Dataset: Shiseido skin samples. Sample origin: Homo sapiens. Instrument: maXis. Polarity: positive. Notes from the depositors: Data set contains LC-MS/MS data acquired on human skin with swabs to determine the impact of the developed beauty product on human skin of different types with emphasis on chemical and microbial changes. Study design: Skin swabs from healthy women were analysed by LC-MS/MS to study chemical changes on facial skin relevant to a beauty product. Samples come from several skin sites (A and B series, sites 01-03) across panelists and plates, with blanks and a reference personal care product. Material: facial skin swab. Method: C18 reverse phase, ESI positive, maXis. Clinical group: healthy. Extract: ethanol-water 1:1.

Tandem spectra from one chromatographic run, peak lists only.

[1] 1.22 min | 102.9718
84.961:100  88.026:22  79.018:21  102.974:17  97.031:14

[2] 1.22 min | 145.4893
142.985:100  85.965:20  125.975:13  106.967:8  124.044:3  128.015:3

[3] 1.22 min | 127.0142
99.004:100  114.044:88  117.016:55  105.039:50  90.948:39  89.968:29  84.957:8

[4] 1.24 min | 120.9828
84.961:100  102.971:91  120.982:38  88.026:8  97.032:7  102.109:2

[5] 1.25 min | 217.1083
217.106:100  157.084:18  209.073:13  198.956:11  188.973:6  115.005:5  191.050:5  180.949:5  209.961:5  162.003:4

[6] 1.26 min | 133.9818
124.974:100  133.980:39  97.957:32  117.084:11  108.021:4

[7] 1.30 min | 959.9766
760.715:100  865.244:100  690.729:98  725.702:89  504.070:86  781.721:82  921.998:59  868.672:58  958.170:48  763.948:42

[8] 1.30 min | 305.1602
305.157:100  286.937:20  209.030:11  303.094:11  276.913:10  283.922:10  288.011:9  249.902:8  276.939:7  263.140:7

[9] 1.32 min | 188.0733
188.073:100  146.061:41  170.059:18  170.965:14  152.952:13  118.071:7  146.094:6  84.957:5  163.959:4

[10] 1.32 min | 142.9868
84.959:100  142.985:68  116.966:44  115.972:43  138.993:40  124.963:34  120.021:33  102.012:25  134.977:24  102.968:23

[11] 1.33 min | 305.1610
305.158:100  266.949:17  285.079:14  213.885:12  297.896:10  177.931:10  249.900:9  288.984:8  303.173:8  259.113:8

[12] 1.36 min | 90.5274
88.023:100  79.019:57  88.071:18

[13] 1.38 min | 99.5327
79.019:100  91.024:22  88.020:13

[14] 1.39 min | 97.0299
97.008:100

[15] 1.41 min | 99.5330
88.025:100  97.032:33  79.016:20  96.057:9  90.926:2

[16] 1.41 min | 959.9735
756.624:100  651.724:76  311.907:70  741.741:69  957.994:63  817.903:62  914.632:53  852.672:50  854.655:46  894.620:41

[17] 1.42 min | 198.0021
174.980:100  194.996:79  157.087:62  156.975:45  180.950:39  131.012:33  169.047:33  194.911:13

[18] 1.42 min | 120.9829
84.961:100  102.971:39  120.982:35  103.975:5  111.039:4  85.966:3  104.001:3

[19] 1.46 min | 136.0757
136.073:100  113.040:12  116.012:10  118.061:9  116.967:9

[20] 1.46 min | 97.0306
78.998:100

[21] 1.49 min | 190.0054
162.008:100  143.996:61  134.946:35  170.963:33  171.990:23  180.015:22  154.950:22  137.975:21  84.964:20  181.038:20

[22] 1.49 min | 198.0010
198.000:100  192.986:79  174.972:65  113.113:54  156.954:46  167.006:40  158.007:28

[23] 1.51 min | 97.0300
79.009:100

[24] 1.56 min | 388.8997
370.885:100  336.890:94  310.916:65  359.237:56  387.229:53  296.844:42  274.346:42  352.871:41  195.119:41  349.856:38

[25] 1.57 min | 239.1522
239.151:100  133.089:74  209.954:28  167.921:20  200.954:17  178.121:16  89.060:15  200.933:15  177.111:15  109.101:14

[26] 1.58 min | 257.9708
239.147:100  238.955:34  252.963:31  240.153:30  234.951:19  235.951:19  253.973:18  192.777:8  165.937:8

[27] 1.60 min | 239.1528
200.943:100  164.924:80  213.913:77  192.004:74  172.912:72  196.938:71  230.931:65  237.056:62  223.120:59  89.059:56

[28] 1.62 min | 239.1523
133.088:100  239.154:72  167.946:28  151.105:21  173.932:19  195.124:18  203.924:18  192.076:15  216.050:14  205.105:12

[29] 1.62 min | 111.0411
74.986:100  87.002:93  88.020:50  100.133:43

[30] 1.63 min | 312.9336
294.918:100  312.930:100  276.911:66  258.897:64  277.911:23  295.230:18  181.085:16  295.913:16  256.894:14  260.901:13

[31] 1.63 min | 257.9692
239.149:100  240.156:29  133.090:25  234.952:24  238.964:20  240.932:18  216.943:16  230.988:16  213.931:15  237.056:14

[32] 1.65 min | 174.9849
174.984:100  124.973:11  138.964:9  130.016:6  156.986:6  106.993:6  147.028:6  158.004:5  128.017:5  158.966:5

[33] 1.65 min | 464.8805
428.853:100  464.874:100  446.869:74  332.877:55  429.849:52  374.812:51  448.854:49  410.855:40  392.827:39  430.854:35

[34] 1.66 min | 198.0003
174.986:100  198.000:43  175.965:37  178.955:35  139.016:33  194.921:32

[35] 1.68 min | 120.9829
84.961:100  120.980:35  102.971:34  88.025:19  102.013:5  103.124:2

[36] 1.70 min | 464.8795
410.842:100  446.865:88  368.882:78  428.860:71  314.854:62  386.895:59  411.843:38  447.875:38  323.848:37  315.873:37

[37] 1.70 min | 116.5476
105.039:100  96.994:69

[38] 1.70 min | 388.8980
388.899:100  370.880:87  369.872:41  333.853:38  271.842:34  352.870:34  368.887:33  372.893:33  265.851:31  341.231:26

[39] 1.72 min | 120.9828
84.961:100  102.970:47  120.982:36  84.988:5  102.012:4  97.028:4  100.082:3  103.003:2

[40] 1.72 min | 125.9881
99.001:100  108.991:55  102.971:54  97.004:47  89.942:39  100.992:8

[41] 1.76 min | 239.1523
239.150:100  133.085:41  89.061:30  177.114:9  157.086:7  195.122:7  223.114:6  187.926:6  151.095:5  212.920:5

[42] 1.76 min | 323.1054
277.096:100  233.072:28  251.081:25  207.053:23  295.111:23  278.098:18  282.890:6  194.910:5  279.102:5  287.882:5

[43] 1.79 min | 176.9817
176.979:100  106.991:44  159.967:29  125.000:23  174.995:22  140.959:16  158.967:15  143.993:10

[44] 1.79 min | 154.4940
142.984:100  133.979:54  115.967:48  124.979:35  136.948:15  134.148:9

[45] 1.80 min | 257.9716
239.148:100  240.155:49  238.952:20  133.086:17  139.048:15  252.965:13  177.109:11  182.934:11  234.966:9  248.948:8

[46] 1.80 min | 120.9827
84.959:100  102.971:48  120.982:28  93.069:2

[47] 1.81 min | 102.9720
84.960:100  97.031:30  88.019:15  90.022:13

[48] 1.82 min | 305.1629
305.161:100  195.872:12  260.914:9  197.934:9  284.905:8  254.942:7  270.932:7  196.920:5  285.959:5  168.008:5

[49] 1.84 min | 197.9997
198.001:100  174.985:88  125.002:26  147.982:26  156.971:23  183.102:23  180.964:21  188.984:20  195.035:16  181.993:14

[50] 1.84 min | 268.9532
234.953:100  252.962:49  250.938:28  260.914:22  232.925:17  147.077:15  224.895:15  214.918:15  216.947:15  240.048:14

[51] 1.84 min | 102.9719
84.961:100  102.972:47  90.021:15  88.024:14

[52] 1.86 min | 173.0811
173.078:100  154.957:28  131.038:15  128.943:11  133.981:11  125.978:10  163.957:10  138.964:9  115.964:8  115.001:7

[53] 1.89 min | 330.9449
312.931:100  276.907:95  294.917:42  258.894:28  317.667:25  313.927:20  150.065:19  305.198:18  329.195:17  284.005:15

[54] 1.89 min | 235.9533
191.063:100  218.936:98  137.011:58  219.054:56  226.837:54  235.950:54  231.102:51  199.932:49  191.023:48  213.924:45

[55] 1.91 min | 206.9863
184.961:100  170.964:88  188.972:82  125.984:77  156.014:77  152.949:70  189.975:56  143.990:23

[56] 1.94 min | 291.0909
139.041:100  260.909:69  239.944:41  268.903:39  157.085:38  147.045:34  123.047:33  269.915:31  254.918:30  151.042:29

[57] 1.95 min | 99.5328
99.531:100  97.030:42  90.528:40  81.524:12

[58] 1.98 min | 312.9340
294.917:100  276.909:54  258.913:52  247.872:45  239.873:34  145.086:33  299.905:33  295.912:31  266.910:27  270.009:26

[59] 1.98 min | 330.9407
312.931:100  294.915:84  278.907:45  276.900:43  288.888:38  277.914:36  279.920:32  303.062:29  330.944:27  242.900:26

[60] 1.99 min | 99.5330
97.029:100  79.019:44  88.022:39  88.053:6

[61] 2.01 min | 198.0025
198.002:100  174.978:73  176.980:37  134.937:33  175.974:32  152.952:32  192.982:32  194.989:31  156.965:28  114.089:18

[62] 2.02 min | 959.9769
959.964:100  673.634:17  872.097:16  723.457:13  469.830:12  129.048:11  665.709:11  714.699:9  888.936:9  852.701:9

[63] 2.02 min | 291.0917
139.040:100  123.045:27  264.076:25  140.045:25  91.065:17  207.065:16  275.192:14  289.141:12  147.043:12  269.916:12

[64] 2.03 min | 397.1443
351.133:100  307.110:12  352.137:11  263.081:9  368.872:9  370.873:7  232.944:6  273.844:6  299.905:6  292.063:5

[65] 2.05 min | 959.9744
959.978:100  660.814:12  958.424:11  725.676:11  736.181:10  844.617:10  823.598:10  803.945:9  291.055:9  957.984:9

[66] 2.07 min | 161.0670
161.066:100  139.050:35  143.996:11  125.992:6  148.060:3  84.961:3  117.041:3  123.012:3  95.023:3  145.014:3

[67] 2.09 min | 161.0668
161.064:100  139.055:18  143.998:9  148.060:7  84.962:5  126.045:5  117.036:4  144.045:3  104.031:3  102.971:3

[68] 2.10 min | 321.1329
321.133:100  222.993:9  241.941:8  319.136:8  277.093:7  246.889:7  214.926:7  158.123:7  293.093:7  313.944:6

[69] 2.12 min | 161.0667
161.065:100  139.052:22  148.060:11  126.047:8  143.996:5  117.041:4  135.049:3  100.991:3  104.030:2  95.027:2

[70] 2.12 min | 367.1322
321.122:100  277.096:19  233.069:14  322.125:9  251.082:6  189.045:6  207.056:4  295.109:3  323.120:3

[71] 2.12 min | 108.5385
89.964:100  98.513:65  87.005:52  90.523:44

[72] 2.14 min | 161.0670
161.065:100  139.052:12  126.044:6  143.996:5  148.059:3  140.050:2  84.961:2  138.989:2  145.019:1  117.047:1

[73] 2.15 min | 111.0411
97.028:100  100.034:94  79.020:82  111.042:51  87.006:40  99.013:33  88.024:30  99.994:26

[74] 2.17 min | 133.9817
133.980:100  88.116:17  125.974:17  126.040:8

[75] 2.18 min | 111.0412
97.028:100  88.023:88  99.017:60  100.036:59  87.005:49  74.977:41  90.874:9

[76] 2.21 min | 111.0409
99.531:100  81.521:44  97.030:33  108.536:27  90.522:24  88.022:16

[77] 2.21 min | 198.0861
198.084:100  176.071:43  174.986:25  108.040:7  154.064:7  138.993:7  175.986:6  158.970:5  161.063:5  163.097:5

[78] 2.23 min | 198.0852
198.084:100  176.069:20  174.983:17  145.052:13  154.053:13  176.983:8  194.992:7  167.066:6  192.993:6  139.049:5

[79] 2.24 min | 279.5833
268.070:100  185.080:55  230.931:50  233.894:45  260.913:44  269.076:44  242.908:42  212.952:40  229.923:40  249.943:38

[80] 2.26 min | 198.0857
198.082:100  145.052:31  174.060:12  174.986:12  154.052:9  167.070:9  186.955:8  130.050:7  176.969:6  156.973:6

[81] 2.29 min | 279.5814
268.072:100  269.914:93  277.074:58  259.067:46  193.943:42  189.050:39  267.956:38  244.904:37  272.917:37  270.923:36

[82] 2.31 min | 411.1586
365.148:100  366.155:21  233.070:16  321.122:13  277.095:12  189.043:9  251.082:7  207.055:4  367.154:3  352.866:3

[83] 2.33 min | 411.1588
365.148:100  366.155:21  321.122:14  277.098:12  189.043:10  259.085:9  233.069:8  367.160:4  251.086:4  207.054:3

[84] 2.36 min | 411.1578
409.186:100  388.888:77  370.894:41  363.206:38  352.876:37  392.031:34  368.894:30  386.714:29  369.887:28  304.004:28

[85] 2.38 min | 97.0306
97.010:100

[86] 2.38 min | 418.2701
401.238:100  133.083:54  369.896:53  350.868:49  353.941:41  351.867:36  145.068:32  296.842:32  139.029:31  145.087:29

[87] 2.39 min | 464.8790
428.848:100  446.864:85  368.884:77  332.869:75  464.880:65  392.826:52  448.884:46  290.898:37  350.875:37  386.900:37

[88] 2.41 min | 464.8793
464.875:100  428.853:90  447.862:89  446.866:75  332.862:59  410.838:57  368.886:53  392.832:51  429.858:50  430.853:40

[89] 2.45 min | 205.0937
205.091:100  183.078:22  161.066:14  189.044:5  139.054:2  152.062:2  181.041:2  145.017:1  174.071:1  170.965:1

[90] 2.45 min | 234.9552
234.952:100  198.930:46  216.949:29  225.064:11  146.021:11  101.044:11  207.054:10  133.018:9  197.915:9  170.965:8

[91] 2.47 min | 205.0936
205.092:100  183.078:23  161.066:13  189.044:3  139.049:1  162.068:1  152.059:1  170.965:1  174.072:1  145.017:1

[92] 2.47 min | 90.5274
88.024:100  89.023:33

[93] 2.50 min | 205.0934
205.092:100  161.064:41  183.077:19  179.984:16  189.044:13  131.004:12  172.971:12  150.973:12  200.990:12  182.978:12

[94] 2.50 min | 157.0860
157.084:100  142.986:8  133.979:6  126.041:4  143.980:3  133.948:3  115.969:3  125.001:2  146.011:1  134.118:1

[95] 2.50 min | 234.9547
234.954:100  198.934:25  216.938:20  217.935:19  184.938:15  209.068:13  212.106:13  181.095:12  147.915:12  193.039:12

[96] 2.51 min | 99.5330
88.023:100  79.019:95  88.003:26  89.022:20  88.124:19  97.028:5

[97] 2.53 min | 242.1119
242.108:100  145.050:19  152.067:13  167.066:12  200.948:11  215.047:10  228.121:10  154.059:9  192.941:9  163.031:8

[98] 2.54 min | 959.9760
651.171:100  857.504:87  758.705:80  958.002:66  816.287:65  326.096:57  817.110:53  743.152:43  546.045:38  775.020:36

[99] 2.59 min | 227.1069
227.104:100  205.091:14  183.078:9  161.065:6  207.054:5  189.044:4  196.086:2  181.038:1  163.030:1  174.069:1

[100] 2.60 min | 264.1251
264.122:100  220.098:18  242.108:12  249.941:10  176.069:9  239.930:7  195.906:7  242.921:7  174.046:7  167.065:6

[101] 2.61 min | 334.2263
215.128:100  334.222:99  216.132:4  125.096:3

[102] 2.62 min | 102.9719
84.961:100  97.030:75  88.024:41  79.018:23

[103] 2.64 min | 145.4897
142.987:100  133.980:68  134.044:50  124.976:48  118.956:47  128.022:43  95.015:41  110.016:36  126.846:30  108.986:29

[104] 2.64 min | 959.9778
959.972:100  716.299:23  873.973:15  552.238:15  528.344:13  699.938:13  779.004:11  840.287:10  787.730:10  897.762:9

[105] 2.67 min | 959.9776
959.973:100  890.182:23  583.745:22  355.914:20  353.081:16  872.606:16  891.635:15  860.603:15  449.225:14  926.647:10

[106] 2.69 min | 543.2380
497.225:100  498.230:19  233.071:14  277.099:10  453.202:9  507.494:6  251.080:6  189.044:5  409.170:5  365.149:4

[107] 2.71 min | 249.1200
249.118:100  227.102:11  233.069:7  205.091:6  161.066:4  183.080:3  246.085:2  230.932:2  209.000:2  213.121:2

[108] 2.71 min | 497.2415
497.234:100  495.241:61  400.378:11  437.243:10  446.206:10  314.843:8  271.067:8  379.387:8  406.967:7  380.934:7

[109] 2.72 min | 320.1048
320.103:100  249.111:42  241.940:21  199.131:19  167.074:16  187.084:16  311.125:15  297.121:14  195.014:14  182.059:13

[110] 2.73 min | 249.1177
249.117:100  230.930:17  204.075:12  183.931:10  145.064:8  204.121:8  189.093:8  219.020:8  232.925:7  229.999:7

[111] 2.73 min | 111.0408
100.037:100  88.024:64  99.011:33  97.025:25  109.038:25

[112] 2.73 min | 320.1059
320.103:100  276.092:73  236.904:60  297.132:57  318.231:56  301.057:53  193.070:45  264.875:44  300.907:44  205.922:44

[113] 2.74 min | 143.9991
84.960:100  143.997:67  115.971:33  125.985:32  133.988:31  120.024:22  126.997:22  100.034:19  102.970:18  121.970:18

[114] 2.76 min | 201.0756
201.072:100  184.969:13  164.920:10  161.988:7  178.985:6  156.015:6  167.027:5

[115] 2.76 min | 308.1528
308.149:100  286.132:28  178.044:9  226.176:9  240.898:9  299.096:9  234.910:8  263.064:8  274.141:8  244.870:8

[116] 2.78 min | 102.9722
84.960:100  91.030:16  102.970:9  88.022:5

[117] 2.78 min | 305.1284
282.122:100  277.095:24  259.083:12  233.067:11  251.086:8  248.084:6  268.145:5  303.070:5  276.933:5  252.909:5

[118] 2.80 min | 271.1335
271.131:100  249.117:17  252.962:15  234.953:11  174.073:5  189.044:5  233.072:4  251.906:3  227.104:3  251.107:3
